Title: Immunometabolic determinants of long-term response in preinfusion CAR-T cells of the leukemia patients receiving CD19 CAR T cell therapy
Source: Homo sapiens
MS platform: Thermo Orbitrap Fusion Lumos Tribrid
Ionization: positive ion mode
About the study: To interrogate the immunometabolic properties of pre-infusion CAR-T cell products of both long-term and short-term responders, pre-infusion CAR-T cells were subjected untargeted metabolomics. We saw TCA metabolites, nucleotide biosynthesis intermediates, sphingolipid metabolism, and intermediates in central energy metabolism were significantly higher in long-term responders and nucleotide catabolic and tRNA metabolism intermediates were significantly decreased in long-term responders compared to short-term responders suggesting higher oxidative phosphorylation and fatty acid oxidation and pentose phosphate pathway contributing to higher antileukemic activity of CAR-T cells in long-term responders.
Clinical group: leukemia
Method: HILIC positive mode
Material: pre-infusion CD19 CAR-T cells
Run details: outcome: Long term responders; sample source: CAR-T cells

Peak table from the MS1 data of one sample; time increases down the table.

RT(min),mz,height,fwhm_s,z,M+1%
3.32,169.1334,1.0e5,41,-,-
3.33,286.0728,2.5e5,17,-,-
3.33,114.1025,2.4e5,120,-,-
3.33,127.0978,1.2e5,23,-,-
3.33,281.0768,1.0e5,18,-,-
3.34,110.0712,6.5e5,2,-,-
3.34,156.1131,6.1e5,78,-,-
3.34,88.0505,5.1e5,21,-,-
3.34,163.0977,3.5e5,5,-,-
3.34,101.0345,2.4e5,5,-,-
3.34,119.0814,2.4e5,5,-,-
3.34,76.0392,1.8e5,5,-,-
3.34,84.0556,1.4e5,3,-,-
3.34,137.0821,1.3e5,5,-,-
3.36,149.0821,1.6e5,4,-,-
3.37,114.0912,6.6e5,35,-,-
3.37,721.5066,1.7e5,79,-,-
3.39,394.3523,9.3e4,3,-,-
3.44,202.2270,9.6e4,7,-,-
3.45,178.2837,1.1e5,3,-,-
3.45,482.4050,1.0e5,54,-,-
3.45,113.1072,5.1e5,4,-,-
3.46,402.3578,1.3e5,20,-,-
3.47,101.0709,8.7e5,5,-,-
3.48,110.0712,3.3e5,3,-,-
3.49,97.0647,2.9e5,19,-,-
3.53,125.0902,3.9e5,12,-,-
3.53,163.0977,3.4e5,5,-,-
3.53,137.0821,1.1e5,10,-,-
3.57,101.0709,8.7e5,2,-,-
3.58,232.9982,2.0e5,55,-,-
3.58,202.2272,1.0e5,6,-,-
3.59,96.0555,9.9e4,10,-,-
3.60,202.2053,1.0e5,6,-,-
3.61,97.0646,2.3e5,3,-,-
3.62,83.0603,1.0e6,4,-,-
3.62,123.0804,6.1e5,77,-,-
3.62,113.1072,4.8e5,20,-,-
3.62,178.2856,4.2e5,4,-,-
3.62,90.0549,1.5e5,52,-,-
3.65,86.0838,1.3e5,4,-,-
3.65,126.1025,1.2e5,16,-,-
3.65,136.0868,1.1e5,6,-,-
3.65,266.1055,9.5e4,84,-,-
3.68,83.0603,9.3e5,5,-,-
3.68,282.2792,2.7e5,23,-,-
3.68,202.2274,9.8e4,5,-,-
3.69,300.2899,2.1e5,21,-,-
3.70,97.0647,2.5e5,58,-,-
3.70,87.0804,9.4e4,4,-,-
3.72,85.0760,9.7e5,2,-,-
3.74,88.0756,5.4e5,22,-,-
3.75,83.0603,9.3e5,9,-,-
3.77,211.0113,9.4e4,68,-,-
3.78,85.0759,8.4e5,2,-,-
3.82,100.0756,8.6e5,10,-,-
3.84,388.2541,1.0e5,101,-,-
3.88,118.0862,4.8e5,7,-,-
3.89,396.9789,1.1e5,44,-,-
3.93,113.1072,5.4e5,8,-,-
3.93,158.9724,1.3e5,63,-,-
3.93,202.2272,9.8e4,7,-,-
3.94,438.2980,9.4e4,52,-,-
3.96,137.0456,4.5e5,3,-,-
3.97,83.0603,7.7e5,5,-,-
3.97,118.0861,4.4e5,4,-,-
3.97,766.5743,3.5e5,10,1,46
3.97,160.1331,1.8e5,20,-,-
3.98,794.6054,4.8e5,15,-,-
4.01,85.0759,8.8e5,2,-,-
4.03,100.0756,7.3e5,5,-,-
4.03,795.6090,2.4e5,16,1,67
4.03,792.5900,2.0e5,16,1,52
4.04,202.2053,1.1e5,14,-,-
4.05,178.2838,3.7e5,2,-,-
4.05,83.0603,8.4e5,4,1,7
4.05,115.0865,7.2e5,4,-,-
4.05,155.9741,1.3e5,22,-,-
4.06,286.0728,2.2e5,48,-,-
4.07,101.0709,6.5e5,42,-,-
4.07,110.0712,1.4e5,4,-,-
4.08,100.0756,7.0e5,3,-,-
4.08,163.9683,5.2e5,54,-,-
4.08,355.9525,9.5e4,54,-,-
4.09,113.1072,5.2e5,4,-,-
4.09,410.3743,1.5e5,100,-,-
4.09,205.0036,1.3e5,45,-,-
4.10,768.5898,5.5e5,13,1,52
4.11,85.0760,8.7e5,2,-,-
4.11,178.2863,2.9e5,2,-,-
4.11,116.1433,1.0e5,19,-,-
4.12,178.2818,2.7e5,2,-,-
4.13,214.9875,5.6e5,64,-,-
4.13,796.5837,1.8e5,14,1,48
4.13,162.9688,9.8e4,47,-,-
4.14,186.9931,1.8e5,95,-,-
4.14,794.5677,1.2e5,10,-,-
4.16,780.5536,4.9e5,11,-,-
4.18,229.0199,9.6e4,27,-,-
4.19,306.0053,1.2e5,18,-,-
4.20,100.0756,6.4e5,12,-,-
4.20,178.2840,4.5e5,3,-,-
4.20,781.5571,2.2e5,13,-,-
4.20,798.5988,1.4e5,13,1,68
4.21,115.0865,6.2e5,10,-,-
4.21,138.0427,1.1e5,15,-,-
4.22,204.9948,4.3e5,47,-,-
4.22,165.9652,3.2e5,50,-,-
4.22,228.0198,8.6e5,73,-,-
4.22,113.1072,6.2e5,9,-,-
4.22,138.0490,4.2e5,16,-,-
4.22,170.1651,2.2e5,20,-,-
4.22,770.6036,1.8e5,12,-,-
4.22,87.3996,1.1e5,12,-,-
4.23,74.0963,1.1e6,2,-,-
4.25,178.2836,4.9e5,3,-,-
4.25,772.5845,4.7e5,9,1,46
4.25,747.6095,2.2e5,9,-,-
4.25,744.5905,1.8e5,15,-,-
4.25,770.5675,1.5e5,9,-,-
4.25,87.1757,1.1e5,10,-,-
4.26,113.1072,6.8e5,3,1,8
4.26,757.5569,3.2e5,11,-,-
4.26,774.5994,2.4e5,10,-,-
4.26,438.3791,1.1e5,50,-,-
4.27,754.5374,2.0e5,12,1,38
4.27,180.9817,1.1e5,17,-,-
4.28,193.1223,1.1e5,10,-,-
4.30,745.5932,9.5e4,19,-,-
4.31,756.5534,7.0e5,12,-,-
4.31,746.6062,3.6e5,10,-,-
4.31,748.5275,2.7e5,8,1,51
4.31,84.5090,2.6e5,8,-,-
4.31,199.9991,2.2e5,67,-,-
4.31,208.9906,1.6e5,45,-,-
4.31,202.2053,1.2e5,9,-,-
4.31,84.6205,1.2e5,7,-,-
4.32,746.5693,6.1e5,10,-,-
4.32,113.1072,5.5e5,4,-,-
4.32,750.5425,3.9e5,11,-,-
4.32,718.5745,2.9e5,10,1,53
4.32,178.2859,2.9e5,2,-,-
4.32,775.6034,1.5e5,9,-,-
4.32,84.5107,1.5e5,8,-,-
4.32,84.2851,1.2e5,9,-,-
4.32,184.0734,2.6e5,22,-,-
4.33,83.0602,7.6e5,2,-,-
4.33,752.5569,1.7e5,11,1,56
4.34,730.5382,4.4e5,12,-,-
4.34,747.5727,3.1e5,10,1,30
4.34,751.5463,2.0e5,13,-,-
4.34,377.2286,1.2e5,28,-,-
4.35,118.0862,5.5e5,22,-,-
4.35,206.9918,2.6e5,45,-,-
4.35,423.2716,1.0e5,39,-,-
4.35,385.3464,9.5e4,20,-,-
4.36,724.5276,5.5e5,8,1,53
4.37,731.5417,2.1e5,10,-,-
4.38,113.1072,5.9e5,7,-,-
4.39,167.9641,2.3e5,49,-,-
4.40,154.9773,3.4e5,74,-,-
4.40,718.5380,1.6e5,10,1,56
4.41,131.1623,4.2e5,55,-,-
4.41,722.5101,1.2e5,13,-,-
4.41,371.1012,1.0e5,167,-,-
4.41,208.0207,9.6e4,49,-,-
4.42,178.2838,4.9e5,4,-,-
4.42,704.5220,3.0e5,8,1,43
4.42,720.5532,1.8e5,6,1,45
4.42,692.5580,1.3e5,6,1,37
4.43,707.5413,5.7e5,8,-,-
4.43,766.5372,4.4e5,7,-,-
4.43,794.5674,1.4e5,8,1,45
4.43,612.1827,1.3e5,107,-,-
4.43,83.0603,7.6e5,2,-,-
4.43,115.0865,5.0e5,6,-,-
4.43,792.5526,1.9e5,8,1,54
4.43,246.1099,1.8e5,38,-,-
4.43,151.9752,1.1e5,28,-,-
4.44,790.5376,1.7e5,8,1,60
4.44,147.1209,1.0e5,14,-,-
4.44,765.5253,1.0e5,6,-,-
4.45,767.5409,2.1e5,6,-,-
4.45,708.5448,1.6e5,6,-,-
4.46,100.0756,4.8e5,16,-,-
4.46,257.3033,1.1e5,13,-,-
4.46,194.0053,9.3e4,69,-,-
4.47,768.5523,4.6e5,6,1,44
4.47,196.0039,2.5e5,68,-,-
4.47,764.5219,2.4e5,5,-,-
4.47,215.2562,1.0e5,10,-,-
4.47,692.5228,9.6e4,4,-,-
4.48,139.9878,7.3e5,46,-,-
4.48,118.0862,6.4e5,7,-,-
4.48,184.0022,2.3e5,36,-,-
4.48,87.0440,2.0e5,15,-,-
4.48,664.5275,1.3e5,6,-,-
4.48,169.0018,1.2e5,36,-,-
4.49,256.2999,5.1e5,10,-,-
4.49,740.5221,2.3e5,6,1,48
4.49,253.1445,2.1e5,12,-,-
4.49,678.5062,2.1e5,4,1,44
4.50,214.2529,5.6e5,19,-,-
4.50,115.0865,4.4e5,10,-,-
4.51,403.4258,4.8e5,9,1,36
4.51,744.5529,2.7e5,6,1,43
4.51,178.9863,2.6e5,30,-,-
4.51,742.5374,2.3e5,5,1,45
4.52,200.2010,2.8e5,21,-,-
4.52,178.2856,1.4e5,10,-,-
4.53,83.0603,6.8e5,2,-,-
4.53,142.1590,6.0e5,23,-,-
4.53,230.2479,1.5e5,12,-,-
4.53,388.2541,1.1e5,21,-,-
4.53,622.4804,1.0e5,4,-,-
4.54,268.1040,6.6e5,22,1,12
4.54,200.2373,3.3e5,15,-,-
4.54,274.2740,1.7e5,12,-,-
4.54,716.5222,1.2e5,5,-,-
4.54,114.0661,4.1e5,19,-,-
4.55,184.2060,1.5e5,15,-,-
4.56,83.0603,7.2e5,5,-,-
4.59,690.4699,1.5e5,4,-,-
4.59,369.3476,9.5e4,15,-,-
4.60,113.1072,7.2e5,8,-,-
4.60,678.4701,2.9e5,4,1,46
4.61,277.1911,2.7e5,14,1,25
4.61,676.4542,1.9e5,3,-,-
4.61,224.1758,1.5e5,27,-,-
4.62,664.4554,1.5e5,6,1,38
4.62,131.1623,8.5e5,17,-,-
4.62,139.1228,4.8e5,15,-,-
4.62,239.1290,1.7e5,4,-,-
4.62,156.1495,1.4e5,6,-,-
4.63,138.0490,5.3e5,6,-,-
4.63,157.1699,1.5e5,11,-,-
4.64,115.0864,4.2e5,3,-,-
4.64,130.1629,1.4e5,6,-,-
4.65,83.0603,6.4e5,4,-,-
4.65,636.4233,3.5e5,3,1,43
4.66,137.0519,1.0e5,8,-,-
4.68,115.0865,4.4e5,3,-,-
4.69,147.1128,4.6e5,23,1,8
4.69,178.2850,2.1e5,3,-,-
4.69,620.3923,1.3e5,4,1,41
4.70,622.4075,1.9e5,5,1,35
4.71,195.0989,3.3e5,11,-,-
4.71,428.3735,1.1e5,3,-,-
4.71,83.0603,7.0e5,3,-,-
4.71,159.0277,3.8e5,12,-,-
4.71,426.3579,2.1e5,3,-,-
4.71,189.1234,1.6e5,20,-,-
4.72,101.0709,4.9e5,6,-,-
4.72,218.2114,4.8e5,24,1,14
4.72,594.3766,3.5e5,4,1,35
4.72,706.5897,2.1e5,6,1,31
4.72,138.0427,1.9e5,12,-,-
4.72,74.0981,1.3e5,7,-,-
4.72,608.3915,1.2e5,6,1,39
4.73,306.0053,1.6e5,14,-,-
4.73,677.5542,1.6e5,6,-,-
4.74,400.3422,8.8e5,3,1,23
4.74,729.5898,1.9e5,4,1,41
4.75,184.0734,4.7e5,5,-,-
4.75,580.3609,3.3e5,4,1,32
4.75,115.1228,2.5e5,5,-,-
4.75,725.5565,2.2e5,4,1,42
4.75,78.1746,2.1e5,3,-,-
4.75,78.1760,9.9e4,4,-,-
4.76,638.4395,1.1e5,3,-,-
4.77,83.0603,6.4e5,6,-,-
4.77,689.5590,3.9e5,4,1,47
4.78,75.0997,4.0e5,10,-,-
4.79,178.2842,2.8e5,2,-,-
4.79,508.3761,1.7e5,4,1,34
4.80,422.1956,2.2e5,31,1,25
4.81,101.0709,5.0e5,9,-,-
4.83,142.1339,6.3e5,5,1,9
4.83,438.2981,3.1e5,5,1,22
4.83,480.3449,1.7e5,5,1,28
4.83,210.1003,1.1e5,24,-,-
4.84,544.3397,1.7e5,4,1,47
4.84,494.3606,1.1e5,8,-,-
4.85,367.0940,1.6e5,37,-,-
4.85,157.1335,1.3e5,20,-,-
4.85,179.0353,1.3e5,24,-,-
4.86,131.1178,5.9e5,22,-,-
4.86,115.0865,5.2e5,4,-,-
4.86,125.1073,4.1e5,7,-,-
4.86,216.0277,1.9e5,30,-,-
4.86,88.1120,2.0e5,4,-,-
4.86,178.1227,1.8e5,33,-,-
4.86,196.1808,1.6e5,13,-,-
4.87,111.0916,5.4e5,6,-,-
4.87,115.1229,3.5e5,7,-,-
4.87,146.1540,3.2e5,24,-,-
4.87,550.3868,9.9e4,2,-,-
4.89,131.1178,5.7e5,2,-,-
4.89,546.3540,1.3e5,4,1,35
4.90,522.3555,9.5e5,3,1,27
4.90,302.1753,1.0e5,5,-,-
4.91,466.3293,3.1e5,4,1,30
4.91,510.3917,1.5e5,3,-,-
4.91,510.3554,1.3e5,3,-,-
4.92,520.3395,2.7e5,3,1,28
4.92,74.0986,2.3e5,10,-,-
4.93,115.1229,3.7e5,3,1,9
4.93,518.3219,1.4e5,3,-,-
4.93,526.2927,1.1e5,4,-,-
4.93,74.0989,1.0e5,4,-,-
4.93,438.2980,3.3e5,3,1,25
4.93,502.2929,2.3e5,3,1,31
4.94,653.5499,1.6e5,8,1,53
4.94,651.5344,1.5e5,8,1,55
4.94,667.4374,1.1e5,8,-,-
4.95,625.5189,9.3e5,4,1,46
4.95,83.0603,6.4e5,7,1,6
4.95,111.0916,5.8e5,5,-,-
4.95,115.0865,4.9e5,6,-,-
4.95,115.1229,3.3e5,3,1,10
4.95,482.3604,2.6e5,3,1,26
4.95,152.0473,2.1e5,32,-,-
4.95,247.1078,2.0e5,5,-,-
4.95,178.2828,1.7e5,4,-,-
4.98,603.5344,2.7e5,4,1,51
4.98,599.5033,2.3e5,5,1,43
4.98,601.5188,2.1e5,4,1,46
4.98,788.5427,1.8e5,7,-,-
4.98,790.5577,1.6e5,6,1,48
4.99,182.1653,2.2e5,8,-,-
5.00,115.0865,5.4e5,4,-,-
5.00,102.0913,9.9e4,22,-,-
5.01,482.3240,4.1e5,4,1,23
5.01,210.1601,2.0e5,13,-,-
5.01,694.4649,1.3e5,4,-,-
5.01,762.5267,1.3e5,7,1,44
5.01,176.1394,1.0e5,29,-,-
5.01,236.1758,1.1e5,10,-,-
5.02,83.0603,6.3e5,3,-,-
5.02,129.1022,5.1e5,14,-,-
5.02,392.2464,3.0e5,39,1,23
5.02,178.2828,1.7e5,3,-,-
5.02,324.1837,1.7e5,26,-,-
5.02,480.3084,1.1e5,5,-,-
5.02,352.2148,1.0e5,27,-,-
5.04,125.1073,4.8e5,6,-,-
5.04,101.1073,4.5e5,15,-,-
5.04,395.1956,1.5e5,21,-,-
5.05,454.2929,2.3e5,4,1,36
5.06,666.4338,4.7e5,4,1,36
5.07,262.1914,1.8e5,14,-,-
5.07,267.2068,1.7e5,16,-,-
5.07,131.0815,1.2e5,13,-,-
5.08,131.1178,6.3e5,11,-,-
5.08,115.0865,5.6e5,3,-,-
5.09,122.0812,3.7e5,6,-,-
5.09,99.0916,2.9e5,4,-,-
5.09,96.0443,2.5e5,23,-,-
5.09,128.1182,8.0e5,4,1,6
5.10,131.1178,7.2e5,3,-,-
5.10,83.0603,7.0e5,10,-,-
5.10,125.1073,5.0e5,12,-,-
5.10,103.0866,4.9e5,7,-,-
5.10,196.1445,2.0e5,11,-,-
5.10,116.1069,1.3e5,10,-,-
5.10,175.0012,1.3e5,37,-,-
5.10,202.0004,1.1e5,17,-,-
5.10,310.1680,9.7e4,20,-,-
5.11,144.1132,7.1e5,5,-,-
5.11,201.9758,1.6e5,12,-,-
5.11,386.1244,1.6e5,12,-,-
5.11,113.0457,1.1e5,12,-,-
5.11,200.9683,1.0e5,14,-,-
5.12,228.0198,8.4e5,13,-,-
5.12,337.1427,6.8e5,16,-,-
5.12,122.0812,5.0e5,5,-,-
5.12,158.0124,4.1e5,23,-,-
5.12,152.0706,3.9e5,21,-,-
5.12,157.9746,3.7e5,23,-,-
5.12,261.0779,2.3e5,13,-,-
5.12,253.0205,1.5e5,13,-,-
5.12,159.9700,1.4e5,19,-,-
5.12,154.0863,1.4e5,15,-,-
5.12,202.9941,1.2e5,21,-,-
5.12,288.0876,1.2e5,10,-,-
5.12,652.4183,1.2e5,4,-,-
5.12,141.0785,1.0e5,10,-,-
5.13,129.1022,6.6e5,6,-,-
5.13,247.1078,4.4e5,5,1,19
5.13,359.1246,3.5e5,11,1,22
5.13,120.0808,2.9e5,9,-,-
5.13,200.0231,2.3e5,16,-,-
5.13,165.0509,2.2e5,24,-,-
5.13,408.1799,1.6e5,16,-,-
5.13,137.1072,1.6e5,10,-,-
5.13,137.0588,1.4e5,19,-,-
5.13,175.9852,1.4e5,18,-,-
5.13,177.1387,1.3e5,21,-,-
5.13,205.0036,1.2e5,9,-,-
5.13,263.0888,1.1e5,9,-,-
